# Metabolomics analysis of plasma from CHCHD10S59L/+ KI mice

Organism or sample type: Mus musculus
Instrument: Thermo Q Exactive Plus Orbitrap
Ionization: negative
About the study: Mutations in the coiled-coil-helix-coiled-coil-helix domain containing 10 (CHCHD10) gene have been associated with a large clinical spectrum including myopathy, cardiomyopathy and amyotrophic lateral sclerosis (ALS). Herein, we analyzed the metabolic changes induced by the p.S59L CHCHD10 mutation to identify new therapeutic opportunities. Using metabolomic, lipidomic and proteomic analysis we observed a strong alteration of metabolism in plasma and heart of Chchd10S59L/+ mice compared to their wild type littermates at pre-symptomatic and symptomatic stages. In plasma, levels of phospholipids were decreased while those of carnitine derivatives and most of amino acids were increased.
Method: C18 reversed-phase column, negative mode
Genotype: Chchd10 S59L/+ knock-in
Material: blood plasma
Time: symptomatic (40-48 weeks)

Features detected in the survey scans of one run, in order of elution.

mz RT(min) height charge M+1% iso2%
720.860 15.61 5.6e4 - - -
438.874 15.61 6.9e4 - - -
459.368 15.61 6.2e4 - - -
806.585 15.61 6.0e4 - - -
130.965 15.62 7.6e4 - - -
450.899 15.62 7.4e4 - - -
512.879 15.62 5.4e4 - - -
159.029 15.63 6.8e4 - - -
829.580 15.63 5.5e4 - - -
462.164 15.63 5.5e4 - - -
540.819 15.64 6.4e4 - - -
229.937 15.64 6.3e4 - - -
397.227 15.64 5.6e4 - - -
281.088 15.64 5.5e4 - - -
466.875 15.64 5.4e4 - - -
115.887 15.65 1.2e5 - - -
418.344 15.65 9.8e4 - - -
262.912 15.65 7.0e4 - - -
362.238 15.65 2.0e5 - - -
142.995 15.65 5.5e4 - - -
444.892 15.65 5.4e4 - - -
842.797 15.65 5.4e4 - - -
793.864 15.66 5.4e4 - - -
112.953 15.66 7.3e4 - - -
400.910 15.66 7.0e4 - - -
134.864 15.66 5.5e4 - - -
850.561 15.67 5.4e4 - - -
114.989 15.67 2.2e5 - - -
857.520 15.67 6.2e4 - - -
832.538 15.67 6.1e4 - - -
130.965 15.68 1.2e5 - - -
863.566 15.68 6.3e4 - - -
462.880 15.68 5.6e4 - - -
171.946 15.68 5.6e4 - - -
224.185 15.69 7.7e4 - - -
653.877 15.69 6.8e4 - - -
459.369 15.69 6.7e4 - - -
738.144 15.69 6.5e4 - - -
218.982 15.69 5.7e4 - - -
586.874 15.69 5.4e4 - - -
100.932 15.69 2.5e5 - - -
112.997 15.69 1.1e5 - - -
146.922 15.69 9.6e4 - - -
520.253 15.69 5.4e4 - - -
363.241 15.70 5.5e4 - - -
861.551 15.70 6.0e4 - - -
101.923 15.71 1.5e5 - - -
817.829 15.71 7.2e4 - - -
144.998 15.71 6.7e4 - - -
145.930 15.71 5.3e4 - - -
115.952 15.71 1.3e5 - - -
736.520 15.71 6.7e4 - - -
820.838 15.72 9.5e4 - - -
114.989 15.72 1.9e5 - - -
485.277 15.72 6.2e4 - - -
322.887 15.72 5.6e4 - - -
537.387 15.73 1.3e5 - - -
855.836 15.73 6.3e4 - - -
749.841 15.73 7.5e4 - - -
252.903 15.73 6.7e4 - - -
112.953 15.73 6.5e4 - - -
353.180 15.73 5.4e4 - - -
115.954 15.73 9.1e4 - - -
114.989 15.75 2.1e5 - - -
115.887 15.75 1.1e5 - - -
520.253 15.75 9.8e4 - - -
370.887 15.75 7.5e4 - - -
85.028 15.75 6.2e4 - - -
526.850 15.75 5.7e4 - - -
806.585 15.75 5.3e4 - - -
747.835 15.75 5.3e4 - - -
720.860 15.75 7.9e4 - - -
600.839 15.75 7.8e4 - - -
613.363 15.75 7.5e4 - - -
444.893 15.75 6.2e4 - - -
177.040 15.75 5.7e4 - - -
783.836 15.76 7.5e4 - - -
391.289 15.76 6.9e4 - - -
793.865 15.77 5.7e4 - - -
546.836 15.77 5.3e4 - - -
130.965 15.77 1.0e5 - - -
146.922 15.77 9.0e4 - - -
159.981 15.77 5.3e4 - - -
431.931 15.77 6.2e4 - - -
462.880 15.77 6.2e4 - - -
147.029 15.78 6.6e4 - - -
114.989 15.78 2.0e5 - - -
112.996 15.78 1.6e5 - - -
509.289 15.78 8.4e4 - - -
162.893 15.78 5.6e4 - - -
144.998 15.79 5.4e4 - - -
674.844 15.80 7.8e4 - - -
530.867 15.80 6.0e4 - - -
613.363 15.80 5.4e4 - - -
600.839 15.80 6.9e4 - - -
431.931 15.81 6.5e4 - - -
399.331 15.81 6.2e4 - - -
351.185 15.81 5.5e4 - - -
580.866 15.81 5.4e4 - - -
114.989 15.81 2.0e5 - - -
720.860 15.81 7.3e4 - - -
621.438 15.81 6.9e4 - - -
376.904 15.81 6.0e4 - - -
146.922 15.82 1.0e5 - - -
525.359 15.82 9.7e4 - - -
112.953 15.82 6.5e4 - - -
857.839 15.82 6.0e4 - - -
211.918 15.82 5.3e4 - - -
114.989 15.83 2.0e5 - - -
75.007 15.83 1.7e5 - - -
850.562 15.83 6.4e4 - - -
115.887 15.83 1.3e5 - - -
285.940 15.83 6.0e4 - - -
855.834 15.83 5.5e4 - - -
541.168 15.84 1.0e5 - - -
320.891 15.84 8.8e4 - - -
857.520 15.84 6.0e4 - - -
134.046 15.84 5.9e4 - - -
252.904 15.84 5.6e4 - - -
244.940 15.84 5.4e4 - - -
146.922 15.85 8.6e4 - - -
536.885 15.85 6.1e4 - - -
781.830 15.85 8.5e4 - - -
509.289 15.85 6.4e4 - - -
666.842 15.85 5.9e4 - - -
115.952 15.85 1.3e5 - - -
851.823 15.85 7.0e4 - - -
674.844 15.85 6.8e4 - - -
435.894 15.85 6.5e4 - - -
604.872 15.85 5.5e4 - - -
148.938 15.86 5.3e4 - - -
146.922 15.86 8.5e4 - - -
537.389 15.87 8.6e4 - - -
406.197 15.87 6.8e4 - - -
339.211 15.88 6.1e4 - - -
758.868 15.88 5.6e4 - - -
229.937 15.89 6.2e4 - - -
658.891 15.89 6.6e4 - - -
681.854 15.90 7.7e4 - - -
130.965 15.90 9.8e4 - - -
857.840 15.90 6.2e4 - - -
738.143 15.90 5.5e4 - - -
115.887 15.90 1.2e5 - - -
112.953 15.90 6.2e4 - - -
114.989 15.92 1.7e5 - - -
858.679 15.92 8.4e4 - - -
305.918 15.92 5.7e4 - - -
600.838 15.93 9.8e4 - - -
159.981 15.93 6.6e4 - - -
829.581 15.93 5.4e4 - - -
174.926 15.93 7.1e4 - - -
852.824 15.93 5.8e4 - - -
586.874 15.93 5.5e4 - - -
115.887 15.94 1.2e5 - - -
861.552 15.94 7.1e4 - - -
863.565 15.94 5.5e4 - - -
188.941 15.95 6.3e4 - - -
229.937 15.95 5.6e4 - - -
233.155 15.95 5.6e4 - - -
613.364 15.95 6.8e4 - - -
674.486 15.95 5.3e4 - - -
114.989 15.95 1.9e5 - - -
146.922 15.96 1.0e5 - - -
781.830 15.96 9.6e4 - - -
758.867 15.96 5.8e4 - - -
858.680 15.96 5.9e4 - - -
734.830 15.96 5.4e4 - - -
115.952 15.97 1.4e5 - - -
144.998 15.97 7.4e4 - - -
403.895 15.97 5.3e4 - - -
473.181 15.97 1.4e5 - - -
400.910 15.97 7.0e4 - - -
609.156 15.97 5.8e4 - - -
288.954 15.97 5.4e4 - - -
435.895 15.98 5.5e4 - - -
146.922 15.98 1.0e5 - - -
115.887 15.98 8.5e4 - - -
621.333 15.98 8.0e4 - - -
537.387 15.99 1.5e5 1 26 -
668.827 15.99 6.4e4 - - -
145.926 15.99 5.3e4 - - -
720.861 15.99 6.3e4 - - -
394.175 15.99 6.0e4 - - -
536.885 15.99 6.6e4 - - -
159.981 15.99 5.3e4 - - -
546.836 16.00 6.5e4 - - -
115.953 16.00 1.2e5 - - -
856.608 16.00 7.5e4 - - -
114.989 16.01 2.0e5 - - -
130.965 16.01 9.2e4 - - -
594.839 16.01 5.8e4 - - -
281.088 16.01 5.5e4 - - -
854.593 16.01 5.4e4 - - -
833.520 16.01 6.0e4 - - -
585.306 16.01 5.4e4 - - -
788.848 16.02 6.8e4 - - -
112.953 16.02 6.7e4 - - -
114.989 16.02 2.0e5 - - -
115.887 16.02 1.3e5 - - -
146.922 16.02 9.7e4 - - -
